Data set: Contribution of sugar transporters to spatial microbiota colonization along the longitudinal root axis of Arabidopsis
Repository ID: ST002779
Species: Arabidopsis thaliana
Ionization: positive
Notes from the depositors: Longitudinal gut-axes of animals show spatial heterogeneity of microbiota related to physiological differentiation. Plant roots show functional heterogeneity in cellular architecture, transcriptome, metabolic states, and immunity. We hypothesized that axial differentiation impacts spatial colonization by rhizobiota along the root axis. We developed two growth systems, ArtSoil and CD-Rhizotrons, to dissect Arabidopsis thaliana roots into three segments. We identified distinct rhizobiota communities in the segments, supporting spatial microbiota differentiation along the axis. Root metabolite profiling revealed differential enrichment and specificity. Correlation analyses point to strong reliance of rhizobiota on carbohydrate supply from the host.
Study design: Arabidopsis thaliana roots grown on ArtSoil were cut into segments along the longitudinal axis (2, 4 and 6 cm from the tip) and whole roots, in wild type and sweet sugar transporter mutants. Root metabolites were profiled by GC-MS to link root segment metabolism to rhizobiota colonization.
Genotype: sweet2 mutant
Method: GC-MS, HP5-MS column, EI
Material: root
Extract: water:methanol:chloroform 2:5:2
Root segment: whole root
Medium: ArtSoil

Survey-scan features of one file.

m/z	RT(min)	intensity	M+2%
70.0	9.60	7.3e3	-
119.0	9.60	7.3e3	-
158.0	9.60	7.2e3	-
135.0	9.60	6.0e3	-
88.0	9.60	6.0e3	-
175.0	9.60	5.9e3	-
87.0	9.60	5.1e3	-
173.0	9.60	5.1e3	-
61.0	9.60	4.4e3	-
159.1	9.60	4.2e3	-
142.0	9.60	3.9e3	-
84.0	9.60	3.9e3	-
160.0	9.60	3.8e3	-
162.0	9.60	3.6e3	-
231.1	9.60	3.5e3	-
128.0	9.60	3.4e3	-
113.0	9.60	3.0e3	-
98.0	9.60	2.7e3	-
217.1	9.61	1.8e4	-
281.0	9.64	4.7e3	-
230.1	9.64	4.2e3	-
267.0	9.64	3.9e3	23
221.1	9.65	9.6e3	15
443.1	9.65	3.0e3	-
355.0	9.65	3.6e3	29
255.0	9.65	3.4e3	16
202.1	9.72	8.8e3	-
100.0	9.72	5.1e3	-
243.0	9.72	4.3e3	12
215.1	9.72	4.6e3	-
103.0	9.72	4.2e3	-
218.0	9.72	2.7e3	-
247.0	9.76	3.4e3	-
240.1	9.80	4.9e3	-
267.0	9.81	3.1e3	-
221.1	9.81	9.4e3	21
281.0	9.81	4.6e3	24
143.1	9.82	7.1e3	-
233.1	9.82	6.1e3	-
116.0	9.82	4.2e3	-
133.0	9.82	4.1e3	-
355.0	9.82	2.7e3	-
306.1	9.82	1.2e4	18
234.1	9.82	7.8e3	-
146.0	9.83	2.6e3	-
201.1	9.83	2.2e4	13
145.1	9.83	9.5e3	-
111.1	9.83	3.9e3	-
171.0	9.88	2.7e3	-
102.1	9.90	1.7e4	-
114.0	9.90	1.3e4	-
72.1	9.90	1.2e4	-
103.0	9.90	1.1e4	16
115.0	9.90	1.0e4	-
159.0	9.90	7.7e3	-
174.0	9.90	7.4e3	-
231.0	9.90	5.3e3	-
248.1	9.90	4.5e3	15
190.0	9.90	3.9e3	-
135.0	9.90	3.9e3	-
61.0	9.90	2.9e3	-
156.1	9.90	2.7e3	-
232.0	9.90	2.7e3	-
177.0	9.90	2.5e3	-
132.0	9.90	2.1e4	-
204.1	9.90	1.8e4	-
191.1	9.90	1.2e4	14
230.1	9.90	1.2e4	-
86.1	9.90	8.5e3	-
186.1	9.90	8.3e3	-
87.0	9.90	8.1e3	-
172.1	9.90	6.9e3	-
146.1	9.90	6.7e3	-
160.0	9.90	6.5e3	-
84.1	9.90	6.0e3	-
205.0	9.90	5.8e3	-
158.1	9.90	5.7e3	-
216.1	9.90	5.6e3	-
163.1	9.90	4.7e3	13
276.1	9.90	4.7e3	21
176.1	9.90	3.9e3	-
144.0	9.90	3.4e3	-
189.0	9.90	2.9e3	-
70.0	9.90	2.9e3	-
188.1	9.90	4.8e3	-
99.1	9.90	3.2e3	-
98.0	9.90	2.7e3	-
71.1	9.91	7.6e3	-
85.1	9.91	6.4e3	-
173.1	9.91	2.7e3	-
97.0	9.91	2.7e3	-
89.0	9.91	4.2e3	-
157.0	9.91	4.1e3	-
83.0	9.91	3.5e3	-
228.1	9.91	6.1e3	-
142.1	9.93	4.0e3	-
174.0	9.95	6.1e3	-
242.0	9.95	2.8e3	20
156.0	9.98	3.2e3	-
153.0	9.98	2.7e3	-
337.1	9.99	4.1e3	-
181.1	9.99	3.3e3	-
283.1	9.99	7.3e3	13
116.0	9.99	2.7e3	-
261.1	9.99	1.1e4	17
158.0	9.99	6.9e3	-
191.0	9.99	3.8e3	-
129.0	9.99	3.4e3	-
204.1	9.99	3.3e3	-
97.0	9.99	3.2e3	-
233.1	9.99	3.0e3	18
186.0	9.99	3.0e3	-
281.0	9.99	1.9e4	-
355.1	9.99	1.1e4	20
267.0	9.99	1.0e4	21
443.1	9.99	6.1e3	30
239.1	10.00	4.2e3	17
254.1	10.00	3.0e3	-
146.1	10.01	3.7e3	-
72.1	10.03	9.2e3	-
114.1	10.03	6.1e3	-
128.1	10.03	4.5e3	-
111.1	10.03	4.1e3	-
145.1	10.04	1.1e4	-
143.1	10.04	4.9e3	-
243.1	10.05	2.7e3	-
220.1	10.07	1.0e4	13
102.0	10.07	2.6e3	-
154.1	10.07	5.0e3	-
129.0	10.08	6.3e3	-
141.0	10.08	4.2e3	-
159.1	10.08	3.8e3	-
104.0	10.08	3.4e3	-
143.0	10.13	3.0e3	-
103.0	10.14	8.9e3	-
270.1	10.14	3.3e3	-
219.1	10.15	4.8e3	-
229.0	10.15	3.0e3	-
269.1	10.15	2.6e3	-
114.1	10.17	5.3e3	-
299.0	10.20	2.7e3	23
373.1	10.20	2.4e4	19
129.1	10.21	2.5e3	-
130.0	10.22	1.6e4	-
117.0	10.22	1.0e4	-
74.1	10.22	5.5e3	-
234.0	10.22	2.8e3	-
146.1	10.22	2.7e3	-
116.1	10.22	8.8e3	-
245.0	10.22	5.1e3	17
102.1	10.24	4.3e3	-
162.0	10.24	2.8e3	11
218.1	10.25	5.5e3	-
211.0	10.27	3.8e3	-
228.1	10.27	3.5e3	12
241.0	10.27	2.7e3	-
174.1	10.29	1.6e4	-
290.1	10.29	5.4e3	-
249.1	10.29	5.0e3	-
86.0	10.29	2.8e3	-
248.1	10.29	1.6e4	-
175.0	10.29	3.9e3	-
100.0	10.29	2.7e3	-
257.0	10.33	2.5e3	-
142.1	10.37	3.9e3	-
218.1	10.39	1.4e4	10
129.0	10.39	2.9e3	-
201.0	10.40	3.0e3	-
257.0	10.44	3.3e3	-
142.0	10.45	3.4e3	-
174.1	10.46	2.6e3	-
243.1	10.46	1.5e4	10
229.1	10.51	8.0e3	14
117.0	10.51	6.4e3	-
132.0	10.51	2.5e3	-
129.0	10.52	2.7e3	-
218.1	10.53	5.6e3	-
142.0	10.54	3.7e3	-
283.1	10.57	6.5e3	13
224.0	10.57	1.1e4	8
337.1	10.57	3.9e3	10
352.1	10.57	2.6e3	14
129.0	10.58	6.1e3	-
157.0	10.58	4.3e3	16
115.1	10.60	4.4e3	-
128.1	10.60	9.4e3	-
243.1	10.60	4.8e3	-
141.0	10.60	4.6e3	-
100.0	10.60	3.0e3	-
169.1	10.60	2.7e3	-
146.0	10.63	4.0e3	-
187.0	10.63	2.9e3	-
350.1	10.64	4.1e3	24
255.1	10.72	6.8e3	22
70.1	10.72	6.2e3	-
135.0	10.72	2.9e3	-
299.0	10.73	7.2e3	16
211.0	10.73	5.8e3	-
269.0	10.73	4.7e3	-
110.0	10.73	2.6e3	-
201.0	10.77	2.6e3	-
173.0	10.77	8.8e3	-
172.0	10.77	8.6e3	-
191.0	10.77	6.1e3	-
89.0	10.77	3.0e3	-
144.0	10.77	2.5e3	-
142.0	10.77	2.5e3	-
103.0	10.77	1.3e4	17
133.0	10.77	6.8e3	-
117.0	10.77	4.5e3	-
100.0	10.77	3.8e3	-
262.1	10.77	3.3e3	-
365.2	10.77	2.7e3	17
139.0	10.78	8.8e3	13
229.1	10.78	7.1e3	-
257.0	10.78	2.6e3	-
128.0	10.78	2.5e3	-
179.0	10.79	1.0e4	11
136.0	10.79	2.6e3	-
211.0	10.79	8.3e3	12
253.0	10.79	3.4e3	-
206.0	10.82	5.2e3	-
283.1	10.82	3.4e3	16
337.1	10.82	2.6e3	-
142.0	10.82	7.3e3	-
100.0	10.82	4.1e3	-
243.0	10.83	2.6e3	-
173.1	10.87	8.4e3	-
172.0	10.87	6.2e3	-
89.0	10.87	3.1e3	-
103.0	10.87	9.7e3	28
262.1	10.88	1.0e4	-
285.0	10.89	2.7e3	-
221.1	10.89	2.3e4	16
207.0	10.89	1.2e4	-
383.0	10.89	7.8e3	-
385.0	10.89	6.5e3	26
249.0	10.89	4.4e3	-
250.9	10.89	3.7e3	-
383.9	10.89	3.6e3	-
205.0	10.89	3.0e3	-
399.0	10.90	2.4e4	-
505.1	10.90	1.6e4	16
325.0	10.90	1.1e4	-
401.0	10.90	7.5e3	15
271.1	10.90	6.5e3	13
98.0	10.90	3.7e3	-
85.1	10.91	3.4e3	-
71.1	10.92	4.5e3	-
99.0	10.92	3.0e3	-
70.0	10.92	2.8e3	-
204.0	10.92	2.8e3	-
307.1	10.92	2.5e4	13
101.0	10.92	2.2e4	-
217.1	10.92	2.1e4	14
143.0	10.92	1.0e4	-
72.1	10.92	1.0e4	-
305.1	10.92	6.4e3	-
116.0	10.92	4.6e3	-
260.0	10.92	2.7e3	-
265.1	10.93	2.1e4	17
171.0	10.93	1.8e4	17
263.1	10.93	1.7e4	-
117.0	10.93	1.7e4	18
131.0	10.93	1.5e4	-
306.1	10.93	1.2e4	-
319.1	10.93	1.1e4	16
135.0	10.93	5.5e3	-
115.0	10.93	3.1e3	-
132.0	10.93	2.9e3	-
163.0	10.93	2.6e3	-
203.0	10.93	4.2e3	-
155.0	10.93	2.7e3	-
84.0	10.94	2.5e3	-
209.0	10.95	2.6e3	-
129.0	10.96	5.7e3	-
243.1	10.97	2.8e3	-
97.1	10.99	5.9e3	-
99.1	10.99	5.5e3	-
123.1	10.99	3.8e3	-
174.1	11.02	1.4e4	9
86.0	11.02	2.7e3	-
146.0	11.02	3.6e3	-
88.0	11.02	2.9e3	-
116.0	11.03	2.3e4	-
103.0	11.03	8.1e3	22
161.1	11.03	7.8e3	14
101.0	11.03	7.8e3	-
201.1	11.03	4.4e3	-
142.0	11.03	2.7e3	-
100.1	11.03	2.4e4	-
128.0	11.03	1.5e4	-
129.0	11.03	4.6e3	-
102.0	11.03	2.8e3	-
83.0	11.03	2.5e3	-
111.0	11.03	6.2e3	-
141.0	11.03	4.0e3	-
275.1	11.03	3.7e3	12
172.0	11.03	3.3e3	-
341.0	11.06	3.6e3	-
221.1	11.06	6.3e3	17
109.1	11.11	9.9e3	-
96.1	11.11	7.8e3	-
132.0	11.11	6.4e3	-
214.1	11.11	5.6e3	-
87.0	11.11	3.9e3	-
128.0	11.11	2.9e3	-
82.0	11.11	2.6e3	-
139.1	11.11	2.5e4	28
231.1	11.11	1.9e4	8
125.1	11.11	1.8e4	-
111.1	11.11	1.7e4	-
127.1	11.11	1.5e4	-
129.0	11.11	1.3e4	-
229.1	11.11	1.1e4	-
201.1	11.11	6.6e3	-
72.1	11.11	6.5e3	-
173.0	11.11	5.8e3	-
113.1	11.11	5.8e3	-
121.1	11.11	5.2e3	18
95.0	11.11	4.8e3	-
71.1	11.11	4.0e3	-
116.0	11.11	3.8e3	-
185.0	11.11	3.7e3	-
171.0	11.11	3.4e3	-
61.0	11.11	2.8e3	-
67.0	11.11	2.6e3	-
227.1	11.11	2.5e3	-
213.1	11.11	1.7e4	-
70.0	11.11	4.8e3	-
137.1	11.11	3.3e3	-
172.0	11.12	2.7e3	-
191.0	11.13	4.1e3	21
142.1	11.15	7.6e3	-
146.0	11.15	3.0e3	-
102.0	11.15	2.9e3	-
86.0	11.15	2.6e3	-
115.0	11.15	3.5e3	-
289.2	11.15	2.5e3	-
268.0	11.15	2.5e3	-
267.0	11.16	4.0e3	-
217.1	11.17	6.6e3	-
205.1	11.17	4.3e3	-
221.0	11.17	4.7e3	-
129.0	11.23	7.5e3	-
250.1	11.23	6.8e3	15
317.1	11.23	3.4e3	22
293.1	11.23	1.1e4	14
61.0	11.23	9.0e3	-
348.2	11.23	4.2e3	-
160.0	11.23	4.2e3	-
146.0	11.23	2.6e3	-
114.0	11.23	3.6e3	-
189.1	11.24	1.0e4	-
116.0	11.24	3.6e3	-
191.0	11.24	3.2e3	-
306.1	11.24	1.7e4	17
216.1	11.24	1.5e4	-
334.1	11.24	1.0e4	-
163.1	11.24	8.6e3	12
132.0	11.24	6.7e3	-
115.0	11.24	6.0e3	-
221.1	11.24	5.5e3	-
244.0	11.24	4.8e3	-
205.0	11.24	3.9e3	-
335.1	11.24	3.8e3	-
144.0	11.24	3.0e3	-
117.0	11.25	2.4e4	17
292.1	11.25	1.2e4	-
142.0	11.25	9.2e3	-
70.0	11.25	7.0e3	-
349.1	11.25	6.2e3	26
190.1	11.25	5.9e3	-
245.1	11.25	5.8e3	-
143.0	11.25	4.3e3	-
149.0	11.25	1.8e4	7
172.0	11.25	6.7e3	-
99.1	11.25	3.7e3	-
98.0	11.25	3.2e3	-
133.0	11.25	2.3e4	-
131.0	11.25	1.5e4	-
72.1	11.25	1.2e4	-
103.0	11.25	6.3e3	-
71.0	11.26	3.5e3	-
107.5	11.26	3.6e3	-
135.0	11.26	3.2e3	-
121.5	11.26	1.6e4	-
229.1	11.26	2.5e3	-
66.0	11.27	6.4e3	-
228.1	11.27	5.6e3	-
112.1	11.27	5.6e3	-
86.0	11.27	5.4e3	-
273.1	11.27	5.0e3	-
141.0	11.27	4.5e3	-
93.6	11.27	4.0e3	-
67.0	11.27	3.1e3	-
274.1	11.27	2.6e3	-
140.0	11.27	1.3e4	-
154.0	11.27	8.2e3	-
214.0	11.27	6.7e3	-
